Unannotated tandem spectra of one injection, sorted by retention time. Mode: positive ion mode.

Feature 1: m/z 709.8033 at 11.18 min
686.807  84; 687.142  84; 687.476  57; 687.810  27; 688.149  10; 706.155  52; 706.488  100; 706.739  5; 706.825  72; 707.158  36; 707.486  20; 707.721  11; 707.830  6; 707.972  10; 708.222  6

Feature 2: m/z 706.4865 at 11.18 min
117.095  8; 380.248  9; 389.254  10; 409.272  12; 438.290  12; 447.296  10; 467.315  11; 496.333  8; 505.339  10; 563.382  9; 621.420  10; 679.464  10; 686.806  67; 687.141  74; 687.478  47; 687.812  18; 702.820  12; 703.159  7; 703.228  9; 703.484  13; 703.733  7; 706.488  100

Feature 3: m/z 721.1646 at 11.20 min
117.095  5; 380.250  4; 389.255  4; 402.263  4; 409.271  5; 431.284  5; 433.280  4; 438.291  5; 447.296  5; 460.305  5; 467.314  4; 489.325  5; 491.323  4; 496.333  4; 505.339  4; 518.348  4; 563.378  4; 607.407  4; 621.423  4; 665.446  4; 679.464  5; 721.165  100

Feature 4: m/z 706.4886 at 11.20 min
175.138  7; 380.251  7; 389.255  8; 409.272  10; 438.291  11; 447.296  12; 467.312  10; 496.335  8; 496.837  6; 505.340  8; 525.355  6; 563.379  8; 621.422  8; 679.463  9; 686.806  39; 687.141  40; 687.477  26; 687.809  10; 702.822  8; 703.229  6; 703.479  9; 706.490  100

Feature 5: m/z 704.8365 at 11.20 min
117.095  7; 175.138  6; 389.256  7; 409.273  8; 438.293  8; 447.295  9; 467.313  6; 496.335  7; 505.337  7; 563.379  6; 621.420  7; 679.464  8; 686.808  24; 687.141  20; 687.480  9; 701.483  57; 701.818  100; 702.152  60; 702.486  30; 702.821  9; 702.979  5; 703.230  7

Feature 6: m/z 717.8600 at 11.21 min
117.095  92; 175.138  85; 375.238  60; 380.251  64; 389.255  70; 402.264  76; 409.270  74; 431.282  77; 433.280  88; 438.293  98; 447.297  100; 460.305  87; 467.312  81; 489.326  82; 496.335  74; 505.339  81; 518.347  64; 563.381  65; 621.419  76; 665.448  73; 679.463  67; 716.158  60

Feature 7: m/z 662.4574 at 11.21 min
117.095  79; 133.092  56; 157.128  46; 177.118  43; 410.262  51; 438.792  42; 446.285  48; 453.300  55; 461.293  51; 475.310  43; 482.319  45; 518.342  42; 570.374  49; 577.389  43; 584.386  43; 659.201  64; 659.447  81; 659.693  53; 659.942  53; 660.197  100; 660.444  92; 660.686  44

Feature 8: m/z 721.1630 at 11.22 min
117.095  4; 175.137  4; 389.253  4; 402.262  4; 409.270  4; 431.283  5; 433.280  4; 438.290  5; 447.295  5; 460.305  6; 467.310  5; 489.325  5; 491.321  3; 496.334  4; 505.337  4; 518.345  3; 563.377  4; 607.404  3; 621.418  4; 665.446  4; 679.462  5; 721.163  100

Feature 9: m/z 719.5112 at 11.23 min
117.095  100; 175.136  82; 389.254  67; 402.262  60; 409.271  65; 431.283  78; 433.279  83; 438.291  66; 447.296  83; 460.305  77; 467.311  67; 489.324  74; 491.322  69; 496.333  72; 505.337  80; 547.366  61; 549.364  60; 563.376  75; 607.407  62; 621.418  63; 665.448  67; 679.462  75

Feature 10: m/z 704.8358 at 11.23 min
117.095  17; 175.137  11; 380.248  15; 389.254  18; 409.270  17; 438.291  17; 447.296  22; 467.312  18; 496.334  18; 505.338  19; 525.354  14; 554.373  11; 563.379  18; 621.421  18; 679.462  24; 686.806  27; 687.141  22; 701.481  69; 701.816  100; 702.150  58; 702.485  33; 702.818  11

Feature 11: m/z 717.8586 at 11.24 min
117.095  86; 175.137  72; 389.253  65; 402.263  91; 409.270  78; 431.283  93; 433.281  74; 438.290  91; 447.296  100; 460.303  93; 467.313  76; 489.324  81; 491.320  74; 496.333  64; 505.335  68; 518.344  72; 547.365  64; 563.378  77; 607.405  64; 621.420  81; 665.448  62; 679.462  69

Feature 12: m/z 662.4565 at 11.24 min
87.050  51; 99.084  64; 115.079  60; 117.095  98; 133.090  50; 144.083  54; 175.137  80; 233.180  53; 438.288  54; 447.287  66; 453.295  73; 467.310  60; 496.333  65; 497.325  79; 525.352  60; 563.376  88; 621.421  73; 658.944  61; 659.202  92; 659.453  100; 659.939  86; 660.194  76

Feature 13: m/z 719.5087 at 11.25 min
117.095  100; 175.137  68; 380.247  54; 389.252  68; 402.260  60; 409.269  68; 431.280  75; 433.277  76; 438.289  78; 447.294  91; 460.303  70; 467.311  64; 489.322  72; 491.319  66; 496.330  59; 505.333  71; 549.361  55; 563.376  71; 607.402  61; 621.419  71; 665.443  62; 679.461  78

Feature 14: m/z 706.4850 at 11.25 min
117.095  6; 175.136  4; 351.226  4; 380.248  6; 389.253  7; 409.268  7; 438.289  9; 438.793  5; 447.294  9; 467.311  9; 467.814  4; 496.331  7; 496.833  4; 505.334  7; 525.352  6; 563.377  7; 621.419  7; 679.459  8; 686.805  6; 687.138  6; 687.471  4; 706.485  100

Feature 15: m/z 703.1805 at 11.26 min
117.095  36; 175.136  35; 186.127  26; 313.201  23; 380.248  42; 389.252  45; 409.269  57; 409.771  24; 438.290  60; 438.791  30; 447.293  57; 467.310  62; 467.812  28; 496.331  51; 496.834  28; 505.335  51; 525.352  35; 554.373  24; 563.378  47; 621.418  51; 679.458  57; 701.479  100

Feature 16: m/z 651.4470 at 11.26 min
117.094  47; 133.088  38; 175.137  43; 410.258  46; 417.262  40; 447.291  49; 453.293  42; 467.314  41; 468.303  46; 490.314  38; 497.323  47; 511.337  48; 533.350  45; 540.357  43; 541.352  42; 562.371  44; 577.376  49; 613.408  40; 648.430  57; 648.935  82; 649.181  100; 649.430  90

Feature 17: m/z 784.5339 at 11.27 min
99.084  3; 117.095  6; 157.125  3; 175.137  5; 233.177  3; 389.251  3; 409.268  3; 410.259  4; 438.288  3; 439.283  4; 447.291  4; 467.309  3; 468.300  4; 496.331  3; 497.321  5; 526.340  4; 555.365  4; 584.382  3; 621.419  3; 679.464  3; 737.501  3; 784.534  100

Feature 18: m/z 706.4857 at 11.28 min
117.095  5; 175.137  3; 380.249  6; 389.253  7; 409.269  8; 438.290  9; 438.790  4; 447.294  8; 467.310  8; 467.812  4; 496.331  7; 496.832  4; 505.335  8; 525.352  6; 525.855  3; 554.373  4; 563.378  6; 621.418  7; 679.460  8; 686.806  3; 687.140  3; 706.486  100

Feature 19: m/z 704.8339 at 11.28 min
117.095  66; 175.136  50; 186.128  41; 233.178  38; 380.249  57; 389.253  78; 409.268  89; 438.290  92; 438.792  45; 447.294  100; 467.311  87; 467.812  38; 496.331  69; 496.833  39; 505.335  90; 525.352  57; 563.376  82; 621.418  90; 679.461  87; 701.481  43; 701.813  74; 702.148  44

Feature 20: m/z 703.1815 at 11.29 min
117.095  56; 175.137  45; 186.128  37; 380.249  59; 389.253  80; 409.269  100; 409.770  37; 438.290  100; 438.792  45; 447.294  99; 467.311  95; 467.813  47; 496.332  76; 496.832  38; 505.335  79; 525.352  61; 525.853  35; 554.373  44; 563.377  72; 621.419  70; 679.461  92; 701.479  69

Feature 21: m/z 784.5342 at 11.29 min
99.084  4; 117.095  5; 175.137  4; 233.177  3; 389.252  3; 410.260  4; 438.284  3; 439.281  5; 447.292  3; 449.272  3; 467.309  5; 468.301  5; 496.326  3; 497.321  4; 505.332  3; 526.342  4; 555.363  3; 584.389  3; 621.415  4; 679.459  4; 737.503  4; 784.535  100

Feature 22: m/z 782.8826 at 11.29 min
117.095  100; 157.125  54; 175.136  76; 233.178  48; 381.240  43; 389.254  47; 410.260  43; 438.288  42; 439.281  46; 447.295  57; 467.311  52; 468.303  67; 496.332  47; 497.326  62; 505.332  46; 526.342  66; 563.377  53; 584.384  42; 621.419  54; 679.461  50; 737.502  60; 779.867  44

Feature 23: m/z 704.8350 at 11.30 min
117.095  60; 175.137  49; 380.249  48; 389.253  73; 409.270  74; 438.291  85; 438.793  41; 447.295  100; 467.312  79; 467.814  36; 496.332  70; 496.833  42; 505.336  86; 525.353  54; 525.855  32; 554.374  43; 563.378  80; 621.421  90; 622.422  32; 679.463  90; 680.466  34; 701.815  35

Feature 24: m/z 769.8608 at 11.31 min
99.085  3; 117.095  5; 157.126  3; 175.138  3; 389.254  3; 409.268  4; 417.266  3; 438.291  3; 446.286  4; 447.295  4; 475.307  4; 496.331  3; 504.329  4; 505.335  3; 533.351  3; 562.372  3; 563.378  3; 621.419  3; 679.458  4; 721.163  4; 737.504  4; 769.861  100

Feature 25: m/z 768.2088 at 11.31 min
117.094  100; 157.126  59; 175.137  88; 417.267  56; 438.292  58; 446.289  61; 447.297  62; 463.288  48; 467.309  48; 475.310  62; 496.333  54; 504.332  60; 533.350  53; 591.392  57; 679.460  63; 695.459  54; 721.163  55; 721.495  52; 737.501  70; 764.852  74; 765.190  95; 765.522  80

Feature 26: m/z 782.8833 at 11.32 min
117.095  100; 157.125  46; 175.137  84; 233.178  48; 389.253  43; 410.260  42; 438.290  53; 439.281  47; 447.293  57; 449.275  44; 468.301  57; 496.331  51; 505.333  44; 555.363  52; 563.379  48; 613.406  44; 621.421  50; 679.462  59; 681.443  52; 737.504  47; 739.486  48; 779.531  45

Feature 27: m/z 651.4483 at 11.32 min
117.093  75; 157.126  89; 313.199  51; 409.270  73; 438.294  51; 460.310  60; 467.315  100; 475.306  74; 490.820  52; 496.332  93; 511.339  51; 518.345  69; 525.355  71; 555.364  65; 563.373  60; 583.395  53; 585.379  56; 621.419  49; 648.435  89; 648.777  52; 649.182  51; 649.446  75

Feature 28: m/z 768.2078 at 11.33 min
117.095  100; 157.126  46; 175.136  71; 389.253  50; 409.269  44; 417.267  61; 438.289  45; 446.287  58; 447.295  49; 463.289  42; 467.310  51; 475.307  56; 489.324  42; 504.332  57; 505.333  54; 533.353  49; 563.376  57; 621.417  46; 679.463  50; 721.159  45; 737.504  55; 753.497  49

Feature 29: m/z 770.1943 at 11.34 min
117.095  6; 175.136  5; 380.249  5; 388.247  4; 389.252  4; 409.267  5; 417.267  5; 438.290  6; 446.287  7; 447.292  6; 467.311  5; 475.307  6; 504.329  6; 505.334  5; 533.350  5; 562.371  5; 563.380  4; 621.414  4; 679.460  4; 721.162  4; 737.503  5; 770.195  100

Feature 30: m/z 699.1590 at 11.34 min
115.079  26; 117.095  72; 157.126  27; 175.137  63; 186.127  25; 233.178  35; 313.202  25; 351.228  24; 371.243  24; 380.248  48; 389.254  69; 409.269  57; 438.289  66; 447.294  100; 467.311  66; 496.331  48; 505.335  81; 525.352  36; 554.372  30; 563.378  79; 621.419  73; 679.461  67

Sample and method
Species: Mus musculus
Acquired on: impact
Study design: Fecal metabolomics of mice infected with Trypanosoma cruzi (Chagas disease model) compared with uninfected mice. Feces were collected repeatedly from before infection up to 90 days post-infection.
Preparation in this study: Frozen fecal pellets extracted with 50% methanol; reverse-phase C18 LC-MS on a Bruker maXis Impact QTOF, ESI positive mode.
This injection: health: Chagas disease (infected); infection phase: post; treatment: Trypanosoma cruzi infection (CL+Luc); extract: 50% methanol; latitude and longitude as deposited: 32.84 N, 117.26 W; material: feces; method: LC-MS C18 positive ESI, maXis Impact; time: day 10 post-infection
